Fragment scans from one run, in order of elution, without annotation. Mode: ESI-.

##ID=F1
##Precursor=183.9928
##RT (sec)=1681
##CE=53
|ProductMz|Int.|
|---:|---:|
|68.9958|1000|
|69.9992|417|
|113.9902|214|
|112.9870|95|
|120.9674|40|
|95.8881|40|

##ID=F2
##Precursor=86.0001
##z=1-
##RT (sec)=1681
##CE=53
|ProductMz|Int.|
|---:|---:|
|86.0002|1000|
|73.3928|99|
|68.7741|94|
|65.6064|89|
|73.6017|80|
|58.7436|76|
|69.7394|76|

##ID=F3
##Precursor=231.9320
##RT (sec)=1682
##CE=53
|ProductMz|Int.|
|---:|---:|
|61.9883|1000|
|99.9269|66|
|146.9674|29|
|209.9267|23|
|58.9805|21|
|116.1308|21|

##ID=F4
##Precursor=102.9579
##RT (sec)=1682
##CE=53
|ProductMz|Int.|
|---:|---:|
|61.9883|1000|
|76.8926|667|
|87.2815|629|

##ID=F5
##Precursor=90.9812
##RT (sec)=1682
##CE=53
|ProductMz|Int.|
|---:|---:|
|77.7278|1000|
|58.7350|952|
|52.0477|850|

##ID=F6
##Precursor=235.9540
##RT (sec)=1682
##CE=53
|ProductMz|Int.|
|---:|---:|
|61.9883|1000|
|228.1194|83|
|220.8639|73|
|91.9909|71|
|77.0891|59|

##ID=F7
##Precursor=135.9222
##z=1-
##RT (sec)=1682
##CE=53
|ProductMz|Int.|
|---:|---:|
|61.9883|1000|
|91.9890|132|
|85.0791|118|
|104.1382|111|

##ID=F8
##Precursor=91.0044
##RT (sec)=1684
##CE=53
|ProductMz|Int.|
|---:|---:|
|63.5274|1000|
|72.7597|879|
|77.0667|866|
|59.6601|848|

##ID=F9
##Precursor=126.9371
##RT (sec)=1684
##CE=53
|ProductMz|Int.|
|---:|---:|
|82.9465|1000|
|70.1524|192|
|111.8080|183|
|53.1379|151|
|63.6279|150|
|52.2190|145|
|63.6242|144|
|65.6894|139|
|65.5825|133|
|53.6713|121|

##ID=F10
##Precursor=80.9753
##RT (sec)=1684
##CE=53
|ProductMz|Int.|
|---:|---:|
|60.4585|1000|
|68.3710|901|
|58.6055|829|

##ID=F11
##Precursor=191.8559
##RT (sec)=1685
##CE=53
|ProductMz|Int.|
|---:|---:|
|61.9883|1000|
|145.8637|493|
|163.8743|272|
|191.8565|75|

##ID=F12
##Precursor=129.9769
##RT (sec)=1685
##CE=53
|ProductMz|Int.|
|---:|---:|
|61.9883|1000|
|91.9892|41|
|123.7470|32|
|59.8158|31|
|67.3423|29|
|67.4688|28|
|63.1964|28|
|53.6422|27|

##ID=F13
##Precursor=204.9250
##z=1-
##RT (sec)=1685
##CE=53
|ProductMz|Int.|
|---:|---:|
|61.9883|1000|
|119.9487|67|
|86.1081|48|
|146.9662|45|
|126.1016|45|
|91.9897|44|

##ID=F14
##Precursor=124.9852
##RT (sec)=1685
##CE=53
|ProductMz|Int.|
|---:|---:|
|61.9883|1000|
|91.9904|61|
|90.8942|50|
|58.2205|39|

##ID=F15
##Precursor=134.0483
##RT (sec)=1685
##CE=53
|ProductMz|Int.|
|---:|---:|
|134.0491|1000|
|107.0374|260|
|91.9908|215|
|92.0267|158|

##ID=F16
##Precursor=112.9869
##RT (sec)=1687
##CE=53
|ProductMz|Int.|
|---:|---:|
|68.9958|1000|
|112.9870|33|

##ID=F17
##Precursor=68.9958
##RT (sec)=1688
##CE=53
|ProductMz|Int.|
|---:|---:|
|69.0096|1000|
|68.9139|342|
|69.1423|340|

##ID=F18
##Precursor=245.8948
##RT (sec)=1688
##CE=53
|ProductMz|Int.|
|---:|---:|
|61.9884|1000|

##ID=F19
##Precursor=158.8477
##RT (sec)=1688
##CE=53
|ProductMz|Int.|
|---:|---:|
|158.8480|1000|
|50.5467|387|
|118.1550|360|
|71.1886|349|
|56.3094|328|
|59.3765|306|

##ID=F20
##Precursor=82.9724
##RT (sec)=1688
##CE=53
|ProductMz|Int.|
|---:|---:|
|77.7164|1000|
|77.5244|785|
|54.3107|769|

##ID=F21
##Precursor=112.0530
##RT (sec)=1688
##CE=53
|ProductMz|Int.|
|---:|---:|
|112.0531|1000|
|99.0419|261|
|58.3320|208|

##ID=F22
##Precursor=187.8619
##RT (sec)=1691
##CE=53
|ProductMz|Int.|
|---:|---:|
|61.9883|1000|
|141.8696|660|
|159.8801|406|
|187.8623|58|

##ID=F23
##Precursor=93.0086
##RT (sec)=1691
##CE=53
|ProductMz|Int.|
|---:|---:|
|93.0104|1000|
|65.0145|528|
|64.0067|214|
|60.0696|206|
|74.0028|203|

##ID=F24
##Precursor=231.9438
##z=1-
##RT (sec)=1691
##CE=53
|ProductMz|Int.|
|---:|---:|
|61.9883|1000|
|99.9271|73|
|91.9905|46|
|146.9667|26|

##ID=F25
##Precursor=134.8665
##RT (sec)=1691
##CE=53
|ProductMz|Int.|
|---:|---:|
|92.0262|1000|
|134.8667|783|
|65.0145|278|
|66.0098|191|
|75.9047|94|
|75.0442|93|

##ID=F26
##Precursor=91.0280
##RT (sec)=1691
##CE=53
|ProductMz|Int.|
|---:|---:|
|79.6885|1000|
|87.6984|939|
|61.7016|863|
|68.0290|777|
|69.6274|753|

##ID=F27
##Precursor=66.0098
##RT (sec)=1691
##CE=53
|ProductMz|Int.|
|---:|---:|
|66.0098|1000|
|52.5456|20|
|61.6306|20|

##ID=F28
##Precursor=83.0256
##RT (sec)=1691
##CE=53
|ProductMz|Int.|
|---:|---:|
|83.0257|1000|
|58.8964|209|
|62.7623|199|
|64.1431|186|

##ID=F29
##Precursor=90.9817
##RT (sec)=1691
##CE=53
|ProductMz|Int.|
|---:|---:|
|65.4634|1000|
|58.6616|863|
|80.3788|856|
|72.4187|834|
|81.5111|789|
|76.9815|760|

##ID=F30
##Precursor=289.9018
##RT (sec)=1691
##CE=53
|ProductMz|Int.|
|---:|---:|
|61.9884|1000|
|91.9893|168|
|91.9941|137|
|266.1267|104|
|245.1910|95|
|80.0117|92|
|79.9674|78|

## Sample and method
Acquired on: Thermo Q Exactive Orbitrap
Study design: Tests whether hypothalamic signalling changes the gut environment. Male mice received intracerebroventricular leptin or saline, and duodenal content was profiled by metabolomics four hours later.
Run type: pooled QC
This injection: chromatography: HILIC; Merck SeQuant ZIC-HILIC (150 x 2.1 mm, 5 µm); material: Duodenum; sample source: Quality Control; treatment group: Quality Control
Title: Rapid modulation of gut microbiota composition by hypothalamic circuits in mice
